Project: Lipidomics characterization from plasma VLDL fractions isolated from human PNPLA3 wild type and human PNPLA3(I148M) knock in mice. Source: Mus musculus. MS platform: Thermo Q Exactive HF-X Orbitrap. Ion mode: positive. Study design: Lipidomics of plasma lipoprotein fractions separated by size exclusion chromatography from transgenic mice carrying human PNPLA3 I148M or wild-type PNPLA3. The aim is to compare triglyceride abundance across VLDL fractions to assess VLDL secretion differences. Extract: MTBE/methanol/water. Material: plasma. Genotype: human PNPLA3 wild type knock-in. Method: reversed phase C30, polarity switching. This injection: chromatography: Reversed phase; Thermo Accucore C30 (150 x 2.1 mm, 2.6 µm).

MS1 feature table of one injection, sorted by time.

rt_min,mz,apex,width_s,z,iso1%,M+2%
20.35,766.718,1.8e5,16,-,-,-
20.36,968.812,8.2e5,10,1,35,-
20.36,917.700,2.7e5,7,1,58,-
20.38,215.175,2.0e5,9,-,-,-
20.39,882.755,3.4e5,14,1,63,-
20.39,313.996,2.1e5,9,-,-,-
20.39,212.176,1.7e5,7,-,-,-
20.41,659.604,2.1e5,6,-,-,-
20.42,868.740,6.4e5,6,1,51,-
20.42,763.607,1.9e5,10,-,-,-
20.43,542.427,2.0e5,10,-,-,-
20.43,365.192,1.8e5,14,-,-,-
20.45,234.097,7.9e5,436,-,-,-
20.45,249.171,2.5e5,209,-,-,-
20.45,265.239,2.2e5,217,-,-,-
20.45,210.180,2.2e5,351,-,-,-
20.45,225.207,2.1e5,10,-,-,-
20.45,240.108,1.7e5,21,-,-,-
20.45,272.970,1.7e5,24,-,-,-
20.46,832.739,5.9e5,6,1,54,-
20.46,967.717,5.6e5,6,1,63,-
20.46,236.691,4.8e5,6,-,-,-
20.46,1022.819,4.3e5,6,1,75,-
20.46,236.699,3.3e5,5,-,-,-
20.46,785.688,3.2e5,58,-,-,-
20.46,241.096,3.0e5,163,-,-,-
20.46,1002.814,2.6e5,3,-,-,-
20.46,329.193,2.2e5,341,-,-,-
20.46,1000.819,2.1e5,4,-,-,-
20.46,686.657,1.9e5,14,-,-,-
20.48,968.916,7.4e5,6,1,65,-
20.48,230.187,5.7e5,5,-,-,-
20.48,909.774,5.3e5,10,-,-,-
20.48,988.813,4.9e5,4,1,78,-
20.48,1013.828,4.8e5,3,1,56,-
20.48,963.814,4.2e5,6,1,41,-
20.48,236.942,3.7e5,5,-,-,-
20.48,931.918,3.0e5,4,-,-,-
20.48,236.949,2.6e5,4,-,-,-
20.48,717.614,2.6e5,53,-,-,-
20.48,301.162,2.2e5,185,-,-,-
20.48,214.180,2.1e5,95,-,-,-
20.48,637.625,2.0e5,27,-,-,-
20.48,308.243,2.0e5,252,-,-,-
20.48,549.536,1.9e5,16,-,-,-
20.49,941.703,5.5e5,7,1,74,30
20.49,246.128,5.4e5,237,-,-,-
20.49,230.195,3.8e5,5,-,-,-
20.49,987.813,3.8e5,5,-,-,-
20.49,230.438,3.3e5,5,-,-,-
20.49,759.673,3.2e5,17,-,-,-
20.49,875.757,3.1e5,36,1,51,-
20.49,973.866,3.0e5,8,1,78,-
20.49,265.091,2.8e5,97,-,-,-
20.49,237.134,2.6e5,149,-,-,-
20.49,762.603,2.6e5,14,-,-,-
20.49,243.156,2.4e5,370,-,-,-
20.49,226.130,2.2e5,215,-,-,-
20.49,230.445,2.1e5,4,-,-,-
20.49,269.161,2.0e5,309,-,-,-
20.49,204.159,1.9e5,16,-,-,-
20.49,283.187,1.9e5,10,-,-,-
20.49,209.165,1.9e5,17,-,-,-
20.49,240.145,1.8e5,24,-,-,-
20.49,743.679,1.8e5,9,-,-,-
20.49,213.171,1.7e5,11,-,-,-
20.51,806.724,3.1e5,13,-,-,-
20.51,425.366,2.7e5,98,-,-,-
20.51,438.228,2.6e5,19,-,-,-
20.51,226.099,2.3e5,30,-,-,-
20.51,559.557,2.2e5,25,-,-,-
20.51,205.075,2.1e5,185,-,-,-
20.51,452.358,2.1e5,20,-,-,-
20.51,437.193,2.1e5,9,-,-,-
20.51,457.278,1.8e5,7,-,-,-
20.52,725.688,2.7e5,41,-,-,-
20.52,791.690,2.0e5,19,-,-,-
20.52,258.156,1.7e5,8,-,-,-
20.54,287.147,2.3e5,202,-,-,-
20.54,244.141,1.8e5,16,-,-,-
20.55,662.665,1.9e5,9,-,-,-
20.55,765.720,1.9e5,17,-,-,-
20.55,590.607,1.8e5,22,-,-,-
20.57,362.151,4.5e5,113,-,-,-
20.57,239.080,2.9e5,82,-,-,-
20.57,863.710,2.6e5,3,-,-,-
20.57,770.690,2.4e5,44,-,-,-
20.57,219.086,2.1e5,12,-,-,-
20.57,409.198,2.0e5,7,-,-,-
20.57,1071.939,1.9e5,13,-,-,-
20.58,350.266,4.0e5,142,-,-,-
20.58,356.286,1.9e5,11,-,-,-
20.58,430.364,1.7e5,22,-,-,-
20.58,675.659,1.7e5,4,-,-,-
20.59,844.739,7.8e5,8,1,64,-
20.59,989.866,2.3e5,10,-,-,-
20.59,978.761,2.1e5,13,-,-,-
20.61,341.193,1.9e5,24,-,-,-
20.61,751.633,1.8e5,7,-,-,-
20.61,766.719,1.8e5,13,-,-,-
20.62,943.717,4.2e5,7,1,74,-
20.62,968.882,2.3e5,8,-,-,-
20.62,432.280,1.8e5,13,-,-,-
20.62,210.179,1.7e5,10,-,-,-
20.64,934.788,7.2e5,7,1,70,-
20.64,230.691,4.0e5,6,-,-,-
20.64,1000.825,3.4e5,7,-,-,-
20.64,280.097,3.0e5,105,-,-,-
20.64,761.672,2.7e5,22,-,-,-
20.64,978.814,2.6e5,6,-,-,-
20.64,341.157,1.8e5,8,-,-,-
20.65,230.699,2.6e5,7,-,-,-
20.65,230.942,2.5e5,7,-,-,-
20.65,249.155,2.1e5,17,-,-,-
20.67,908.771,7.8e5,6,1,63,-
20.67,917.701,5.3e5,6,1,48,-
20.67,224.188,4.2e5,7,-,-,-
20.67,224.195,2.9e5,7,-,-,-
20.67,964.816,2.7e5,5,-,-,-
20.67,266.173,2.7e5,145,-,-,-
20.67,279.181,2.4e5,88,-,-,-
20.67,224.439,2.3e5,4,-,-,-
20.67,210.099,1.8e5,8,-,-,-
20.68,998.818,1.1e6,9,1,71,-
20.68,794.723,7.4e5,8,1,48,-
20.68,224.938,3.1e5,26,-,-,-
20.68,963.814,2.8e5,5,-,-,-
20.70,883.760,2.0e5,3,-,-,-
20.70,246.120,1.9e5,58,-,-,-
20.70,702.537,1.7e5,10,-,-,-
20.71,589.604,4.9e5,87,-,-,-
20.71,768.710,2.5e5,4,-,-,-
20.71,248.124,2.4e5,51,-,-,-
20.71,265.166,2.4e5,147,-,-,-
20.71,381.150,2.2e5,13,-,-,-
20.71,215.139,2.0e5,10,-,-,-
20.71,268.140,1.7e5,10,-,-,-
20.73,215.079,3.8e5,215,-,-,-
20.73,207.085,3.1e5,105,-,-,-
20.73,961.808,2.6e5,7,-,-,-
20.73,996.802,2.5e5,3,-,-,-
20.73,211.690,2.0e5,6,-,-,-
20.73,960.803,2.0e5,4,-,-,-
20.73,277.202,1.9e5,14,-,-,-
20.74,369.351,1.1e6,7,1,33,-
20.74,867.685,3.9e5,5,-,-,-
20.74,211.684,2.5e5,7,-,-,-
20.74,267.157,1.7e5,15,-,-,-
20.75,825.695,4.8e5,10,1,51,-
20.75,249.171,2.8e5,34,-,-,-
20.75,512.301,2.6e5,104,-,-,-
20.75,283.187,1.8e5,10,-,-,-
20.75,283.213,1.8e5,6,-,-,-
20.75,204.160,1.7e5,6,-,-,-
20.77,665.600,3.0e5,31,-,-,-
20.77,212.159,2.8e5,98,-,-,-
20.77,914.800,2.5e5,4,-,-,-
20.77,313.162,2.5e5,19,-,-,-
20.77,257.161,2.2e5,98,-,-,-
20.77,549.484,2.1e5,12,-,-,-
20.77,280.176,2.1e5,5,-,-,-
20.77,226.130,2.0e5,21,-,-,-
20.77,258.156,1.7e5,9,-,-,-
20.77,295.213,1.7e5,8,-,-,-
20.78,270.243,3.1e5,125,-,-,-
20.78,891.778,2.9e5,10,-,-,-
20.78,601.520,2.8e5,10,-,-,-
20.78,282.118,2.1e5,19,-,-,-
20.78,308.243,1.9e5,7,-,-,-
20.80,224.691,7.4e5,6,-,-,-
20.80,919.716,5.6e5,6,1,69,-
20.80,965.828,5.5e5,7,1,66,-
20.80,224.942,4.3e5,6,-,-,-
20.80,952.815,4.2e5,13,-,-,-
20.80,224.949,3.8e5,5,-,-,-
20.80,415.211,3.6e5,46,-,-,-
20.80,679.636,3.5e5,14,-,-,-
20.80,968.886,3.2e5,27,-,-,-
20.80,210.160,2.8e5,21,-,-,-
20.80,339.139,2.7e5,211,-,-,-
20.80,307.249,2.5e5,84,-,-,-
20.80,231.135,2.3e5,22,-,-,-
20.80,420.332,2.3e5,23,-,-,-
20.80,453.325,2.1e5,16,-,-,-
20.80,313.996,2.1e5,16,-,-,-
20.80,590.607,1.8e5,6,-,-,-
20.81,224.936,4.9e5,9,-,-,-
20.81,224.698,4.8e5,5,-,-,-
20.81,954.813,3.5e5,6,1,92,-
20.81,284.295,2.5e5,20,-,-,-
20.81,549.537,2.4e5,22,-,-,-
20.81,421.352,2.1e5,31,-,-,-
20.81,271.176,2.1e5,27,-,-,-
20.81,221.176,1.8e5,24,-,-,-
20.81,279.144,1.7e5,9,-,-,-
20.83,893.700,1.1e6,7,1,73,-
20.83,939.813,1.0e6,5,1,76,-
20.83,910.787,1.0e6,13,1,59,-
20.83,218.195,9.8e5,6,2,26,-
20.83,915.814,9.0e5,6,1,63,-
